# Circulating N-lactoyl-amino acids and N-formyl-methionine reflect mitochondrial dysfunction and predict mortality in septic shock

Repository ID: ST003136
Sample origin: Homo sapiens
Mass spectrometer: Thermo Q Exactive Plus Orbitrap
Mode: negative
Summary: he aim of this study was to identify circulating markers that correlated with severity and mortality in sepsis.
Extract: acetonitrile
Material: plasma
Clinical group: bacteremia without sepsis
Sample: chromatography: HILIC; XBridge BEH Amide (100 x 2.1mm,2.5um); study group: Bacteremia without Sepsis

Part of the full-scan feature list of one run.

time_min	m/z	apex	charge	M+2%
4.11	115.021	4.2e5	-	-
4.11	424.151	3.9e5	-	-
4.11	130.051	3.4e5	-	-
4.11	390.144	2.6e5	-	-
4.11	273.986	2.6e5	-	-
4.11	195.066	2.3e5	-	-
4.11	196.048	2.3e5	-	-
4.11	91.555	1.8e5	-	-
4.11	334.119	1.5e5	-	-
4.11	273.075	1.5e5	-	-
4.11	351.110	1.4e5	-	-
4.11	342.066	1.4e5	-	-
4.11	235.045	1.3e5	-	-
4.11	399.113	1.3e5	-	-
4.11	226.057	1.2e5	-	-
4.11	136.863	1.2e5	-	-
4.11	148.991	1.1e5	-	-
4.11	160.041	9.5e4	-	-
4.11	220.045	8.7e4	-	-
4.11	265.075	7.2e4	-	-
4.11	322.994	6.8e4	-	-
4.13	246.075	8.1e5	1	-
4.13	222.030	7.4e5	-	-
4.13	171.027	6.3e5	-	-
4.13	118.031	6.0e5	-	-
4.13	359.081	5.4e5	-	-
4.13	288.986	3.0e5	-	-
4.13	351.133	2.8e5	-	-
4.13	224.028	2.2e5	-	-
4.13	176.002	1.9e5	-	-
4.13	149.993	1.9e5	-	-
4.13	276.085	1.2e5	-	-
4.13	146.061	1.1e5	-	-
4.13	143.108	1.1e5	-	-
4.13	339.056	9.0e4	-	-
4.13	327.129	8.7e4	-	-
4.13	444.139	6.8e4	-	-
4.15	215.073	7.2e5	-	-
4.15	207.077	7.1e5	-	-
4.15	106.050	7.1e5	-	-
4.15	267.109	5.9e5	-	-
4.15	205.078	5.7e5	-	-
4.15	202.068	5.6e5	-	-
4.15	185.043	4.9e5	-	-
4.15	196.082	4.7e5	-	-
4.15	217.080	4.1e5	-	-
4.15	89.037	3.1e5	-	-
4.15	215.054	2.5e5	-	-
4.15	209.067	2.5e5	-	-
4.15	269.115	2.0e5	-	-
4.15	144.045	2.0e5	-	-
4.15	223.071	1.7e5	-	-
4.15	304.033	1.7e5	-	-
4.15	199.030	1.0e5	-	-
4.15	279.989	1.0e5	-	-
4.15	114.024	9.4e4	-	-
4.17	89.052	4.9e5	-	-
4.17	471.245	4.0e5	-	-
4.17	627.375	2.7e5	-	-
4.17	245.064	2.4e5	-	-
4.17	103.075	1.9e5	-	-
4.17	279.095	1.1e5	-	-
4.17	99.020	9.7e4	-	-
4.17	367.089	8.7e4	-	-
4.17	160.842	8.0e4	-	-
4.17	286.067	7.9e4	-	-
4.19	427.219	8.1e5	1	-
4.19	127.015	8.0e4	-	-
4.19	221.020	7.1e4	-	-
4.19	145.051	6.2e4	-	-
4.19	214.019	5.2e4	-	-
4.21	221.006	3.2e5	-	-
4.21	130.136	3.1e5	-	-
4.21	92.006	2.7e5	-	-
4.21	146.966	2.0e5	-	-
4.21	280.071	1.8e5	-	-
4.21	130.036	1.5e5	-	-
4.21	118.969	1.5e5	-	-
4.21	244.094	1.4e5	-	-
4.21	132.027	1.2e5	-	-
4.21	256.236	1.1e5	-	-
4.21	138.037	9.9e4	-	-
4.21	134.047	4.9e4	-	-
4.21	119.045	4.7e4	-	-
4.23	294.156	6.0e5	1	-
4.23	173.057	3.1e5	-	-
4.23	129.019	2.7e5	-	-
4.23	245.111	1.8e5	-	-
4.23	218.049	1.6e5	-	-
4.23	290.068	1.6e5	-	-
4.23	99.009	1.4e5	-	-
4.23	190.072	1.3e5	-	-
4.23	242.101	1.2e5	-	-
4.23	336.657	1.1e5	-	-
4.23	196.008	1.1e5	-	-
4.23	331.033	7.6e4	-	-
4.23	195.075	6.6e4	-	-
4.23	122.036	4.9e4	-	-
4.23	76.959	4.6e4	-	-
4.23	247.063	4.5e4	-	-
4.23	156.998	3.5e4	-	-
4.25	75.009	7.5e5	-	-
4.25	85.005	7.4e5	-	-
4.25	188.046	7.4e5	-	-
4.25	158.082	5.1e5	-	-
4.25	223.097	4.3e5	-	-
4.25	283.164	3.8e5	-	-
4.25	170.080	3.7e5	-	-
4.25	134.865	2.4e5	-	-
4.25	116.072	2.3e5	-	-
4.25	115.921	2.2e5	-	-
4.25	210.932	2.1e5	-	-
4.25	252.083	2.0e5	-	-
4.25	294.094	1.6e5	-	-
4.25	186.077	1.5e5	-	-
4.25	98.967	1.4e5	-	-
4.25	270.049	1.4e5	-	-
4.25	306.049	1.3e5	-	-
4.25	226.076	1.3e5	-	-
4.25	291.000	1.0e5	-	-
4.25	334.043	1.0e5	-	-
4.25	317.148	9.1e4	-	-
4.25	228.064	8.7e4	-	-
4.25	117.929	8.6e4	-	-
4.25	181.000	7.3e4	-	-
4.25	156.001	6.0e4	-	-
4.25	352.052	5.9e4	-	-
4.25	171.139	5.2e4	-	-
4.25	252.979	4.5e4	-	-
4.25	398.105	3.2e4	-	-
4.27	103.004	6.3e5	-	-
4.27	116.972	3.9e5	-	-
4.27	296.074	2.2e5	-	-
4.27	219.087	1.1e5	-	-
4.27	162.839	7.4e4	-	-
4.27	250.982	7.3e4	-	-
4.27	214.070	7.1e4	-	-
4.27	132.020	5.5e4	-	-
4.27	113.061	5.4e4	-	-
4.27	229.048	5.3e4	-	-
4.27	110.036	4.6e4	-	-
4.29	91.051	6.6e5	-	-
4.29	233.078	3.9e5	-	-
4.29	172.958	2.7e5	-	-
4.29	143.046	2.7e5	-	-
4.29	103.015	2.3e5	-	-
4.29	541.266	1.5e5	-	-
4.29	166.984	1.2e5	-	-
4.29	199.170	8.9e4	-	-
4.29	175.097	6.2e4	-	-
4.29	196.994	5.6e4	-	-
4.29	154.947	4.6e4	-	-
4.31	153.030	6.7e5	1	-
4.31	265.044	4.5e5	-	-
4.31	301.021	4.3e5	1	33
4.31	253.108	2.0e5	-	-
4.31	475.136	1.5e5	-	-
4.31	328.040	1.3e5	-	-
4.31	347.047	9.8e4	-	-
4.31	383.024	7.8e4	-	-
4.31	183.041	6.0e4	-	-
4.31	125.900	4.6e4	-	-
4.31	125.036	4.4e4	-	-
4.32	306.058	4.1e5	-	-
4.32	251.114	3.8e5	-	-
4.32	487.132	2.6e5	-	-
4.32	327.024	2.0e5	-	-
4.32	294.113	1.5e5	2	-
4.32	509.114	1.2e5	-	-
4.32	244.059	1.2e5	-	-
4.32	327.044	7.2e4	-	-
4.32	407.069	6.3e4	-	-
4.32	298.933	6.2e4	-	-
4.32	195.906	5.4e4	-	-
4.32	329.021	5.1e4	-	-
4.32	589.233	4.9e4	-	-
4.32	120.057	4.9e4	-	-
4.34	427.085	3.6e5	-	-
4.34	240.975	3.2e5	-	-
4.34	449.068	1.5e5	-	-
4.34	384.080	1.3e5	1	-
4.34	242.972	1.1e5	-	-
4.34	527.213	7.4e4	-	-
4.34	227.129	6.5e4	-	-
4.34	261.124	5.4e4	-	-
4.34	300.930	3.3e4	-	-
4.34	287.001	3.2e4	-	-
4.37	85.005	7.6e5	-	-
4.37	139.026	4.2e5	-	-
4.37	389.021	3.7e5	1	-
4.37	124.002	2.9e5	-	-
4.37	96.021	2.7e5	-	-
4.37	97.005	2.7e5	-	-
4.37	184.013	2.7e5	-	-
4.37	367.039	1.7e5	-	-
4.37	204.998	1.5e5	-	-
4.37	265.019	1.4e5	-	-
4.37	254.080	1.1e5	-	-
4.37	446.980	9.6e4	-	-
4.37	300.952	7.8e4	-	-
4.37	267.994	7.2e4	-	-
4.37	122.000	5.4e4	-	-
4.37	471.024	5.4e4	-	-
4.37	347.078	5.0e4	-	-
4.37	363.105	4.6e4	-	-
4.37	268.991	4.3e4	-	-
4.37	161.008	4.3e4	-	-
4.37	161.992	3.6e4	-	-
4.37	226.980	3.5e4	-	-
4.39	146.046	3.8e5	-	-
4.39	613.359	2.5e5	1	-
4.39	220.063	2.3e5	-	-
4.39	217.053	1.9e5	-	-
4.39	207.087	1.3e5	-	-
4.39	325.040	8.0e4	-	-
4.39	231.098	7.7e4	-	-
4.39	98.949	7.4e4	-	-
4.39	347.022	6.3e4	-	-
4.39	219.066	5.6e4	-	-
4.39	369.004	4.8e4	-	-
4.39	539.250	4.7e4	-	-
4.39	331.176	4.5e4	-	-
4.39	227.202	3.8e4	-	-
4.39	231.068	3.6e4	-	-
4.39	100.946	3.2e4	-	-
4.41	244.094	3.7e5	1	-
4.41	194.906	3.3e5	-	-
4.41	247.063	2.1e5	-	-
4.41	216.088	1.5e5	-	-
4.41	154.062	1.4e5	-	-
4.41	147.066	1.4e5	-	-
4.41	176.994	1.3e5	-	-
4.41	223.009	1.1e5	-	-
4.41	318.997	8.2e4	-	-
4.41	261.029	7.4e4	-	-
4.41	125.900	7.4e4	-	-
4.41	198.976	4.8e4	-	-
4.41	222.013	4.6e4	-	-
4.41	300.039	4.5e4	-	-
4.41	265.056	3.8e4	-	-
4.41	203.093	3.0e4	-	-
4.43	170.080	3.7e5	-	-
4.43	158.082	3.3e5	-	-
4.43	219.077	1.8e5	-	-
4.43	225.113	1.1e5	-	-
4.43	138.023	7.8e4	-	-
4.43	235.023	5.8e4	-	-
4.43	336.093	5.3e4	-	-
4.43	235.072	4.9e4	-	-
4.44	212.090	7.2e5	-	-
4.44	82.954	7.1e5	-	-
4.44	131.084	4.0e5	-	-
4.44	188.046	2.8e5	-	-
4.44	119.018	2.0e5	-	-
4.44	252.083	1.7e5	-	-
4.44	174.077	1.6e5	-	-
4.44	283.164	1.5e5	-	-
4.44	233.026	1.5e5	-	-
4.44	294.094	9.2e4	-	-
4.44	172.062	8.6e4	-	-
4.44	226.075	6.7e4	-	-
4.44	243.018	6.6e4	-	-
4.44	267.124	5.5e4	-	-
4.44	309.086	5.5e4	-	-
4.44	141.023	5.4e4	-	-
4.44	228.064	4.8e4	-	-
4.44	270.049	4.5e4	-	-
4.44	76.959	3.4e4	-	-
4.44	96.922	3.0e4	-	-
4.46	318.168	4.6e5	2	-
4.46	181.037	1.7e5	-	-
4.46	637.345	1.2e5	-	-
4.46	220.945	5.7e4	-	-
4.46	257.139	5.5e4	-	-
4.46	300.084	4.9e4	-	-
4.46	195.075	4.7e4	-	-
4.46	334.086	4.7e4	-	-
4.46	320.971	4.3e4	-	-
4.46	215.065	4.0e4	-	-
4.46	224.934	3.6e4	-	-
4.46	238.911	3.1e4	-	-
4.46	98.036	2.9e4	-	-
4.48	181.010	4.5e5	-	-
4.48	152.996	3.7e5	-	-
4.48	204.971	1.6e5	-	-
4.48	263.013	9.7e4	-	-
4.48	305.023	8.7e4	-	-
4.48	222.937	8.4e4	-	-
4.48	286.974	7.9e4	-	-
4.48	328.984	7.8e4	-	-
4.48	351.177	7.5e4	-	-
4.48	74.962	7.3e4	-	-
4.48	156.965	7.1e4	-	-
4.48	280.104	5.0e4	-	-
4.48	345.016	4.2e4	-	-
4.48	238.968	4.1e4	-	-
4.48	270.943	3.9e4	-	-
4.48	304.940	3.7e4	-	-
4.48	322.177	3.6e4	-	-
4.48	196.983	3.0e4	-	-
4.50	133.051	4.8e5	-	-
4.50	246.981	2.5e5	-	-
4.50	211.082	2.0e5	-	-
4.50	381.152	1.8e5	-	-
4.50	223.020	1.7e5	-	-
4.50	304.044	1.0e5	-	-
4.50	92.026	8.7e4	-	-
4.50	282.156	6.9e4	-	-
4.50	262.955	6.2e4	-	-
4.50	280.979	5.1e4	-	-
4.50	194.067	3.6e4	-	-
4.53	142.051	8.1e5	-	-
4.53	137.036	7.3e5	1	-
4.53	283.078	6.7e5	1	-
4.53	85.005	6.0e5	-	-
4.53	260.023	6.0e5	-	-
4.53	282.005	2.5e5	-	-
4.53	311.116	1.8e5	-	-
4.53	93.046	1.7e5	-	-
4.53	220.083	1.5e5	-	-
4.53	233.057	1.1e5	-	-
4.53	252.089	5.5e4	-	-
4.53	536.135	5.2e4	-	-
4.53	264.086	4.7e4	-	-
4.53	215.129	4.2e4	-	-
4.53	126.056	4.0e4	-	-
4.55	130.051	8.3e5	-	-
4.55	138.017	5.4e5	-	-
4.55	287.068	4.7e5	-	-
4.55	337.125	4.2e5	-	-
4.55	173.994	4.0e5	-	-
4.55	300.112	3.9e5	-	-
4.55	198.038	3.9e5	-	-
4.55	220.020	2.8e5	-	-
4.55	279.089	2.3e5	-	-
4.55	143.054	1.6e5	-	-
4.55	215.104	1.6e5	-	-
4.55	363.141	1.3e5	-	-
4.55	201.013	1.2e5	-	-
4.55	302.024	8.8e4	-	-
4.55	178.010	7.1e4	-	-
4.55	280.041	7.1e4	-	-
4.55	200.042	6.5e4	-	-
4.55	157.037	6.1e4	-	-
4.55	156.028	5.8e4	-	-
4.55	176.056	4.4e4	-	-
4.55	336.011	3.7e4	-	-
4.55	193.035	3.5e4	-	-
4.55	187.072	2.9e4	-	-
4.57	150.040	7.5e5	1	-
4.57	230.047	4.4e5	1	-
4.57	319.077	4.2e5	-	-
4.57	146.046	4.0e5	-	-
4.57	206.002	3.4e5	-	-
4.57	188.036	3.3e5	-	-
4.57	340.125	2.9e5	-	-
4.57	100.041	2.5e5	-	-
4.57	260.072	2.3e5	-	-
4.57	173.057	2.3e5	-	-
4.57	233.021	2.2e5	-	-
4.57	199.059	2.1e5	-	-
4.57	156.053	1.7e5	-	-
4.57	322.009	1.5e5	-	-
4.57	155.046	1.2e5	-	-
4.57	270.039	1.2e5	-	-
4.57	207.999	1.1e5	-	-
4.57	120.997	8.4e4	-	-
4.57	312.050	8.1e4	-	-
4.57	317.161	8.0e4	-	-
4.57	232.026	7.7e4	-	-
4.57	187.109	6.5e4	-	-
4.57	278.093	6.1e4	-	-
4.57	339.141	5.9e4	-	-
4.57	324.006	4.8e4	-	-
4.57	352.043	4.7e4	-	-
4.57	149.041	4.6e4	-	-
4.57	119.078	3.9e4	-	-
4.57	394.053	3.8e4	-	-
4.57	130.931	3.5e4	-	-
4.57	227.079	3.2e4	-	-
4.59	102.020	8.6e5	-	-
4.59	258.075	6.4e5	-	-
4.59	222.098	4.1e5	-	-
4.59	82.030	2.3e5	-	-
4.59	365.120	1.7e5	-	-
4.59	290.068	8.4e4	-	-
4.59	145.014	6.9e4	-	-
4.59	194.046	6.6e4	-	-
4.59	311.160	4.9e4	-	-
4.59	322.040	4.1e4	-	-
4.59	321.998	3.3e4	-	-
4.59	384.102	2.9e4	-	-
4.61	129.019	4.9e5	-	-
4.61	147.030	4.1e5	-	-
4.61	371.149	2.2e5	-	-
4.61	191.108	1.4e5	-	-
4.61	114.936	1.0e5	-	-
4.61	132.997	9.9e4	-	-
4.61	372.097	9.4e4	-	-
4.61	299.098	7.6e4	-	-
